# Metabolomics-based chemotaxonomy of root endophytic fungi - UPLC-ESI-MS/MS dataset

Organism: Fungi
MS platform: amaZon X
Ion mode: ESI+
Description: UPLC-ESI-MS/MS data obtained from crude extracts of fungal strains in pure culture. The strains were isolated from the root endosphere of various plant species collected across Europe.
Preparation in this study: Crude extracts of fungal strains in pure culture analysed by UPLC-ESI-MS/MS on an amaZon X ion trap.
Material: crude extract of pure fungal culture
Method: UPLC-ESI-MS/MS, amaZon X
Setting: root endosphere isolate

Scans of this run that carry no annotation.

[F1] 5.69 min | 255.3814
109.0206:4 115.1149:3 123.1204:60 124.1074:6 125.0483:4 127.0614:13 131.0523:5 134.1156:13 135.0833:2 147.1155:4 155.1455:3 163.1104:21 168.9593:11 175.1417:3 179.8650:2 191.0215:7 194.0531:5 194.8029:4 207.0834:7 209.0582:16 212.9594:8 214.0410:6 219.9924:3 225.0495:5 226.1947:7 236.1156:9 237.1630:100 238.2114:3

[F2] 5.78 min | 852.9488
398.3175:23 399.2677:12 706.3831:62 706.5582:17 707.4174:100 708.4341:50 850.5655:13

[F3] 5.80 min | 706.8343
398.3124:36 399.3582:23 560.3149:100 561.3352:71 562.3451:14 635.0220:3 646.1578:15 674.3759:4

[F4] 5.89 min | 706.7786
380.2899:4 381.2382:5 398.3871:40 399.3059:33 400.3472:4 421.1779:4 445.2111:3 560.3458:100 561.3427:59 562.4142:17 608.2051:5 609.9842:5 634.1751:4 645.8896:3 646.1099:4 688.0454:3 688.4183:5 704.4756:3

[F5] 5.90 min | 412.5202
135.0699:27 144.0220:15 145.0844:15 158.0253:13 196.8804:20 207.0015:13 209.0800:20 210.0696:15 213.2405:24 257.1635:16 267.0228:22 268.1469:21 275.2098:25 276.1677:12 277.0801:20 326.9593:19 328.3033:22 337.0891:14 343.0218:36 349.1005:15 355.2094:13 364.1157:21 366.0215:18 368.1156:15 370.0882:17 378.1779:27 379.2421:23 382.3261:35 383.1314:14 393.1174:17 393.9204:25 394.4146:60 395.2811:30 396.2703:63 397.2023:100 398.2174:79

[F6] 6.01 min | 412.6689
155.0491:11 157.1034:10 169.1699:13 173.1139:14 174.0718:10 196.0815:15 206.0926:13 216.2025:10 227.1193:13 251.1362:37 267.1426:12 283.0802:10 284.1933:10 285.1159:10 302.0258:13 310.2278:10 319.2372:10 328.2641:14 337.1228:10 351.1025:10 352.2532:19 355.1432:19 356.1155:9 365.1019:11 368.2749:17 376.2058:40 377.1725:14 382.2988:25 384.2066:23 393.1165:36 394.2506:100 395.1101:30 395.3165:22 396.2770:92 397.1489:15 397.3211:18

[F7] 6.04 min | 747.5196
261.1133:7 376.1704:34 377.1521:4 380.3110:9 398.3730:30 399.3583:9 426.3667:7 489.3080:4 543.3568:4 558.2739:3 560.3840:50 561.2976:13 561.4523:3 588.3236:59 589.3029:18 589.4435:5 602.3722:19 603.3452:8 604.1006:10 604.3296:4 605.1136:6 618.2957:8 632.1464:100 633.1789:28 688.3739:54 689.3721:19 698.7436:5 700.6480:4 715.1954:3 727.2136:7 727.9355:6 728.2591:8 728.9424:5 730.0276:8 737.1808:3 745.3096:7

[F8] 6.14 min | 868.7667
290.1472:3 379.4279:3 380.3485:9 381.3780:9 414.2611:11 468.4906:3 587.8992:4 589.1155:3 672.5844:4 688.4200:3 704.4104:8 721.4595:4 722.3647:23 722.7797:4 723.3642:6 724.2409:4 734.3035:7 749.9955:3 760.4905:4 780.3472:5 793.1469:3 808.3383:4 823.3221:3 832.8492:4 834.3655:5 836.4187:97 837.4265:47 838.0859:12 838.4255:10 838.6494:3 849.1133:4 850.4422:100 850.5988:15 851.4182:68 852.4685:32 866.4514:63

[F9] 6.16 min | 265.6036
108.0827:2 118.0889:2 131.0678:3 133.0875:2 134.1355:3 148.1009:2 151.0937:6 152.1269:12 152.9866:3 155.0196:4 158.1161:2 160.0171:3 163.1542:2 163.9995:4 172.1525:4 174.1129:4 178.1115:2 184.1689:2 186.0961:7 188.9898:5 193.0309:5 199.1086:3 200.1524:24 201.0638:3 202.0637:4 204.1447:2 205.1061:3 210.1247:3 217.1410:2 218.1441:13 219.1714:4 228.0958:17 229.0975:2 245.0871:2 246.1349:100 247.0759:9

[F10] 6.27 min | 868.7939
360.1562:9 383.1605:14 586.0583:23 587.0172:44 587.8929:12 588.1789:12 706.3704:22 707.3154:16 718.6166:18 720.0573:14 722.3821:30 723.4000:22 731.8657:21 755.2748:10 756.1981:13 768.9022:10 820.2868:14 820.9181:22 822.4133:11 823.3489:21 830.0542:13 836.4557:11 837.4872:22 840.5532:10 844.0576:11 847.9695:11 848.3547:59 848.8630:23 849.2082:23 849.3883:9 849.9990:30 850.3555:52 850.9726:13 851.4782:27 852.4243:15 866.4246:100

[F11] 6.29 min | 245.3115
117.1006:6 131.1202:9 132.1724:1 133.1097:4 135.1335:2 143.0782:6 145.1311:6 149.0361:2 153.0938:1 157.0862:6 158.1255:2 158.8112:1 159.1421:7 160.0686:1 161.1451:3 163.1147:4 171.1247:8 172.0048:1 173.0775:4 175.0509:5 179.1129:3 183.1053:6 184.1425:1 185.1091:25 186.1367:3 189.1185:5 197.1132:1 199.1175:100 200.1289:11 201.0905:3 203.1054:3 209.2138:5 217.1224:10 218.1119:2 227.1164:38 228.0690:4

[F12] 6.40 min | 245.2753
117.1369:7 120.1468:3 131.0426:7 143.1494:2 144.9771:12 147.0531:2 157.0877:3 159.1900:2 160.0843:3 162.0219:2 164.0219:2 166.1351:4 167.1971:2 171.1201:3 173.0619:15 175.1845:2 177.0572:4 181.1078:3 183.1150:4 184.1055:8 185.1273:18 187.0980:6 187.9905:2 189.1112:5 198.2043:6 199.1508:100 200.0749:11 201.1327:12 203.0780:5 209.1743:6 217.1263:12 217.8967:3 226.1087:3 227.1576:37 228.2531:5 229.0218:5

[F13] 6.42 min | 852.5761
398.3480:28 399.3548:16 400.2946:4 560.3104:3 561.3464:4 601.3513:4 636.2638:4 706.4000:100 707.3896:100 708.4012:38 750.9851:4 766.3838:5 778.2397:4 779.5714:4 789.8784:4 817.8970:3 831.8080:3 833.1497:4 833.3407:6 844.0852:6 848.5509:5 850.6304:34

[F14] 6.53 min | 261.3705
111.1302:3 131.0894:6 133.0482:3 143.1002:3 145.0858:12 147.1222:4 149.1109:4 155.0438:4 159.0579:6 161.0938:4 162.9811:3 173.0994:9 175.0722:8 177.1186:4 181.1030:3 183.1110:11 187.1594:8 189.0988:6 197.1722:26 198.1123:5 199.1712:4 201.1337:18 203.1101:5 205.1319:4 215.1014:77 216.0977:10 217.1700:9 219.0651:5 219.2452:3 225.0868:23 226.1230:5 231.1097:6 233.1091:12 242.8063:4 243.0914:100 244.1189:19

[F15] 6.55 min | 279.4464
109.1279:2 121.1352:2 133.0914:4 140.9719:2 145.0495:6 147.1291:4 149.0905:2 155.1068:4 163.0922:2 167.0408:3 169.0817:2 171.0590:3 173.0807:4 177.1046:9 183.1377:5 185.1199:3 187.1529:9 189.1197:2 197.1364:14 199.1441:3 201.0692:11 205.0846:6 207.1232:6 215.1022:20 216.0869:3 217.1585:5 219.1472:4 223.1211:2 225.0803:7 233.1149:21 234.0987:3 243.0837:41 244.1447:3 261.1007:100 262.1042:16 263.0472:4

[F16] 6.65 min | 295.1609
109.1304:11 119.1504:2 121.0840:2 123.1421:1 125.1343:2 129.1466:1 133.1281:2 135.1311:5 137.1062:10 138.1551:1 139.0761:2 147.1056:8 151.1455:2 155.0838:11 156.0778:2 161.0807:6 165.0799:3 171.1385:3 173.1356:2 175.0968:11 176.0752:2 189.1385:15 190.1166:2 193.1267:15 194.1435:1 199.2075:3 203.1297:4 207.0839:8 208.1150:30 209.1037:4 217.1294:10 218.1113:1 227.2670:1 245.1199:4 277.1568:100 278.1584:11

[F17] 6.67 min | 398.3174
117.0723:9 121.1546:7 126.1607:16 142.0744:18 145.0875:12 147.1149:8 157.0915:23 158.0450:6 159.1136:19 168.9952:8 171.1100:14 184.0467:7 187.0773:9 191.0238:8 221.9283:10 246.0532:7 253.1380:17 267.1659:8 299.3603:7 327.2055:37 333.0222:6 337.0531:9 360.1795:16 361.1322:7 362.2690:7 369.2278:9 375.1170:8 378.2220:36 378.9839:8 379.2511:8 380.3257:35 381.2316:11 382.3378:12 383.3095:34 384.3717:7 396.2727:100

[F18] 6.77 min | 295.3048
109.1355:67 119.0899:3 121.1445:4 123.1187:6 125.0746:18 132.9944:2 137.0714:42 138.1816:2 139.1169:7 147.0770:10 151.1496:3 153.0447:18 155.1055:67 156.0933:8 161.0720:3 165.1570:9 167.0847:6 171.0608:4 175.0761:13 179.1684:7 189.1067:13 192.1645:2 193.0414:100 194.0509:13 199.0587:3 203.1456:5 207.1130:25 208.0929:13 217.1270:8 221.1357:3 223.0201:2 245.0666:3 263.1059:28 264.0858:3 277.1612:47 278.2013:11

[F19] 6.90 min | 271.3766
173.1153:28 185.1416:9 202.1154:40 206.0533:100 214.1456:24 242.0532:40 247.8349:21 251.0830:16 253.1781:86 258.9485:5

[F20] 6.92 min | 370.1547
155.0037:2 214.0531:2 235.9944:3 239.9613:3 243.1039:2 247.0372:2 247.9294:2 248.9843:5 254.1781:2 268.1174:3 295.0289:2 296.3363:4 301.3662:2 304.9896:8 305.2358:3 306.0994:59 307.0903:100 308.0950:12 311.0573:3 323.0726:5 334.0419:3 334.1859:3 341.1524:2 342.0845:2 346.0874:2 346.9962:2 347.7813:3 348.3345:2 349.7630:3 350.1831:7 350.9529:4 352.1770:6 353.1346:2 354.0229:2 367.0238:2 368.2292:3

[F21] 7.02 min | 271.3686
118.0765:19 122.1396:56 129.0839:38 134.8359:21 155.0134:26 169.1429:10 170.1782:60 187.1982:8 190.9591:12 208.9910:33 210.1468:85 211.2400:18 215.0214:100 228.1519:53 239.1151:25 243.1470:36 252.0553:9 253.1792:48 254.2721:49 256.8305:11 258.0845:30 263.1159:94

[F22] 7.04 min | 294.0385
109.1210:17 123.0763:5 125.1351:16 137.1301:17 151.0745:11 153.0208:5 155.0493:25 159.1244:5 163.0928:10 167.0843:5 173.1085:8 177.1490:11 179.0616:6 183.0576:46 184.0701:6 188.0596:4 193.1021:24 201.1326:14 203.0798:6 205.0981:10 207.0986:14 208.0663:7 209.1085:100 210.0982:24 215.1567:5 219.1890:5 222.0509:5 229.1872:12 233.1418:6 235.1154:7 257.1879:8 261.1099:24 263.1650:7 275.1675:35 276.3013:5 277.0689:8

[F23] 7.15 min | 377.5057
157.0590:3 197.1845:6 207.1099:3 209.1208:2 213.1373:3 229.2904:4 236.0724:2 253.1660:3 259.2044:3 261.1623:2 265.1404:3 271.0367:7 272.1390:3 273.0673:4 278.0695:2 278.9374:4 279.1762:4 293.1301:2 307.2228:9 308.1729:3 311.0573:3 313.0957:100 314.0957:19 315.0917:21 317.2168:2 319.2427:2 329.9714:7 331.0102:4 332.0972:2 333.2333:5 334.2594:3 349.2260:2 358.1852:9 359.1912:24 360.1837:9 361.2294:7

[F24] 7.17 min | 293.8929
133.0978:20 149.1504:13 150.9899:22 153.0285:13 155.1101:25 159.1838:19 161.1389:16 163.1954:17 165.0728:22 169.0787:16 177.1991:26 183.0588:73 189.0714:14 193.0457:41 205.0927:29 207.1614:13 208.0767:20 209.1101:90 215.1203:16 217.1017:38 219.1686:25 221.0225:15 223.1353:22 229.1345:35 247.1192:14 247.9940:29 249.1507:32 257.1133:15 260.2326:25 260.9975:27 261.2300:15 274.1708:22 275.0974:100 276.2094:16 277.1920:36 279.0943:18

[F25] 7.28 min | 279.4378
106.0845:5 127.1190:9 132.0840:5 136.0218:6 144.0836:5 151.0957:7 170.1430:6 173.1782:11 175.1192:13 176.8959:4 188.8341:6 189.1209:7 191.1468:6 199.1154:6 215.0521:8 218.9521:46 224.1779:7 228.2719:6 233.0403:11 233.2246:16 234.1197:5 239.0232:10 243.0978:31 250.0221:8 252.9925:8 257.1173:20 257.9166:22 260.0257:13 261.1182:100 262.1700:9 263.3033:23 264.1923:8 267.2093:7

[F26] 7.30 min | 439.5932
265.1443:3 267.2142:6 271.1009:5 277.1449:6 279.1462:6 281.1492:5 283.1495:4 284.1406:4 285.1989:10 291.1747:4 293.1525:5 297.1030:32 298.1068:5 299.1290:8 305.2574:4 307.1526:4 309.1520:6 311.2278:3 317.1816:4 333.1996:6 335.1774:7 347.2299:4 351.1267:4 361.1368:5 369.1451:9 381.1951:4 387.2902:20 393.2441:3 395.2143:5 403.2270:39 404.2297:12 405.2514:24 420.2009:12 421.2298:100 422.2301:27 423.2310:36

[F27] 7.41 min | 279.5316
109.0486:15 120.9589:15 122.0469:35 131.1512:23 133.1572:17 135.0694:30 148.0530:18 148.9594:16 150.1777:15 154.0834:16 158.0842:21 179.2090:15 180.0635:16 183.0236:15 194.2234:15 195.1054:14 198.1785:14 201.0996:22 202.9012:21 205.0887:57 206.1466:40 206.9941:21 208.0325:37 209.0440:30 219.0716:60 235.0721:15 248.8808:28 251.1947:30 253.9161:17 258.0558:34 260.2027:36 261.1382:100 261.9893:29 262.2107:30 263.1332:17 270.0534:17

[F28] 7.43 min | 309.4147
109.1227:3 110.1089:1 123.1450:4 125.0736:7 126.0899:1 133.0762:2 137.0957:17 151.1521:5 152.1276:1 155.0243:9 155.9825:2 161.1536:9 162.1150:1 165.0940:6 179.1415:13 180.0627:2 189.0305:7 190.0774:1 193.0683:56 194.0444:5 197.0893:11 198.1056:2 204.1467:1 217.0706:4 233.0511:1 235.0804:100 236.0762:9 249.1160:3 264.1595:2 265.0533:2 266.2181:2 281.9595:1 290.0854:2 291.1066:9 292.0804:2 294.0541:1

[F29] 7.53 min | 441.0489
227.1121:6 243.1788:6 263.1004:7 265.1736:9 267.0896:6 279.1516:10 281.1296:18 283.2321:10 285.1080:8 299.1337:6 305.2727:7 309.1191:6 311.1985:9 317.1250:5 321.1930:7 323.1636:12 325.1367:5 333.1626:7 335.1792:13 339.1965:8 345.1492:7 353.1754:6 361.2741:6 369.1881:6 377.2353:9 387.2824:27 388.2236:8 393.2523:9 395.1848:6 403.2584:20 405.2183:66 406.2728:19 421.2330:84 422.2095:27 423.2571:100 424.2826:20

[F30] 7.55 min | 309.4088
109.0838:15 122.0844:10 125.1390:14 137.0252:15 139.9277:8 163.1091:9 179.0894:20 193.0973:43 194.0120:22 196.9602:9 217.2407:15 221.0540:9 223.0779:22 223.9593:13 235.0991:100 245.8038:8 246.9766:10 254.1699:24 263.0811:9 273.1251:33 275.1796:9 276.1395:14 280.2720:9 282.0626:12 288.2095:11 290.1373:65 291.0926:69 291.8384:8 292.2807:36 293.1321:34 294.8965:10

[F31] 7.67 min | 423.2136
225.2597:5 241.0677:4 265.1779:8 269.2482:5 279.1995:5 281.1620:7 284.1680:5 293.2017:6 299.1230:10 303.1674:7 305.1037:7 307.1138:5 311.1772:9 317.1914:6 321.1744:7 325.1798:8 327.1533:6 335.1450:12 341.2032:9 345.2480:5 347.2175:7 353.1794:33 363.2269:6 364.0916:10 365.2071:10 367.1328:5 377.2724:5 381.2044:6 387.2909:12 395.2711:9 403.1895:13 404.3249:16 405.2354:100 406.2565:20 406.4540:5 407.2883:9

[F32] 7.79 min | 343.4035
122.0218:2 150.9870:2 173.9904:3 234.0848:2 235.2405:2 240.2014:100 241.1792:14 243.0170:3 244.9711:6 268.2123:3 275.1007:9 281.1541:2 283.0431:12 284.1014:4 285.0760:2 285.8682:8 286.9277:2 296.1630:4 297.1192:4 299.0549:6 308.2071:7 311.1290:8 312.9904:3 324.0543:7 324.2802:4 325.1731:4 326.2301:5 327.2740:6 333.8347:2

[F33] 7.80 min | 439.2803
155.1236:6 209.1497:3 213.1799:3 223.0882:3 227.1342:3 239.1345:3 241.0673:2 253.0630:3 255.1673:3 263.1577:10 265.1719:17 266.1935:3 267.1678:49 268.1388:9 281.1527:4 283.1582:38 284.1537:35 285.1486:100 286.1590:21 293.1586:6 297.1689:3 325.1716:3 363.2329:3 365.2152:2 375.3155:3 385.2807:4 386.1395:3 393.2641:3 403.2122:17 404.2600:9 405.2197:5 419.2237:19 420.2547:6 421.2133:46 422.2334:14 423.2117:5

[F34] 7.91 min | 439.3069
155.1145:5 173.1273:5 209.1905:6 213.1058:6 223.1256:6 225.1495:5 227.0685:6 237.2232:5 239.0850:5 241.1883:14 253.1235:5 255.2073:6 263.1581:8 265.1761:33 266.1543:5 267.1682:91 268.2007:24 281.1802:6 283.1768:42 284.1549:54 285.1624:100 286.1517:18 291.1980:4 293.1744:12 307.0620:4 309.1839:6 385.2091:11 391.2893:6 393.2198:9 403.1959:29 404.2408:11 419.2145:19 420.2882:7 421.2253:83 422.1979:30 423.3035:8

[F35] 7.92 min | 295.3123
107.1150:5 109.1375:22 125.0454:10 127.0557:6 133.0565:6 137.1216:10 141.0783:34 147.1733:6 149.1643:7 155.0405:6 161.0992:12 165.1334:7 166.1155:6 169.0450:43 170.1260:8 171.0720:13 172.9362:8 175.0002:8 179.1328:20 183.0211:6 184.0433:100 185.0979:43 187.1481:6 198.1857:10 207.1197:31 210.2537:6 212.0919:6 217.1945:10 224.0722:8 245.0531:6 252.2458:9 260.3033:6 267.0068:9 276.1759:14 277.1664:34 280.1563:13

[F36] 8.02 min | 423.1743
187.0658:10 197.1325:10 222.9852:30 229.0733:16 235.0653:13 241.1158:17 247.1989:10 251.1165:12 265.1514:29 267.1670:39 277.0874:13 285.1714:23 293.1150:14 294.1028:11 295.1819:58 303.1990:11 305.1681:17 311.1738:12 335.2135:30 339.1647:21 349.1245:10 351.0818:67 353.1523:15 364.1826:10 369.0797:100 370.0368:11 377.2196:12 378.8980:13 385.2160:10 393.2375:13 402.7968:16 403.3038:63 404.1979:44 405.2076:96 406.3516:29 411.4907:13

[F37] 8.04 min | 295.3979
105.1224:10 107.1332:11 109.1503:12 115.1259:15 125.0373:7 129.1003:9 133.0866:27 141.0994:8 143.1513:7 147.1245:19 149.0576:15 151.1120:7 161.1368:19 165.0715:9 167.0626:12 169.0741:16 173.1330:10 175.1294:18 181.0840:84 182.0311:8 183.9875:12 185.0747:10 189.1080:43 191.0526:7 193.0644:13 195.0381:8 199.1293:8 203.0807:16 207.1058:13 217.1416:17 221.1450:21 224.0935:26 265.1849:15 276.1722:9 277.1383:100 278.1743:16

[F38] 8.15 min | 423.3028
173.1514:6 207.1581:7 223.1231:9 241.0295:6 249.1046:7 265.1506:17 267.1563:17 269.1518:10 278.9646:7 279.1355:7 280.1374:8 281.1295:12 293.1703:13 295.1696:8 305.1655:7 307.1518:7 309.2075:9 311.1766:9 317.1614:7 325.1887:6 335.1857:11 347.2441:9 349.1791:8 350.2522:7 353.1523:8 361.2462:6 363.2781:6 369.1383:7 375.1992:9 377.2566:9 387.1521:15 394.2348:6 403.2551:33 404.2361:22 405.2086:100 406.3561:22

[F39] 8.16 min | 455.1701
179.0731:2 193.0988:5 207.0922:2 237.0300:2 239.1248:3 245.1385:2 263.1551:7 264.1804:2 265.1974:5 277.1506:2 281.1548:3 283.0741:4 291.1691:3 299.1377:2 321.1295:2 339.2302:3 343.2669:2 345.1400:2 383.2867:3 391.3002:4 392.1761:2 393.1798:2 399.3176:2 401.3089:6 409.2365:2 417.1591:3 418.2946:2 419.2280:33 420.2377:12 421.3118:3 432.1464:2 435.2082:10 436.2325:7 437.2453:100 438.2767:25 439.2555:5

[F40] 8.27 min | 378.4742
131.0403:2 133.1545:2 145.1674:4 158.1449:2 161.1513:2 188.1174:3 189.2014:2 197.1578:2 201.0853:3 202.1937:2 203.1990:4 204.1148:3 211.1165:5 212.0782:2 213.1618:8 229.1228:9 231.1645:7 232.1176:2 239.0985:4 240.0976:3 246.0074:2 247.1496:3 257.1417:7 275.0082:3 293.0748:2 293.2671:2 314.2346:3 331.0887:3 332.2488:32 333.2180:7 342.1859:15 343.1176:3 347.1626:6 360.2298:100 361.1903:22 363.0862:3
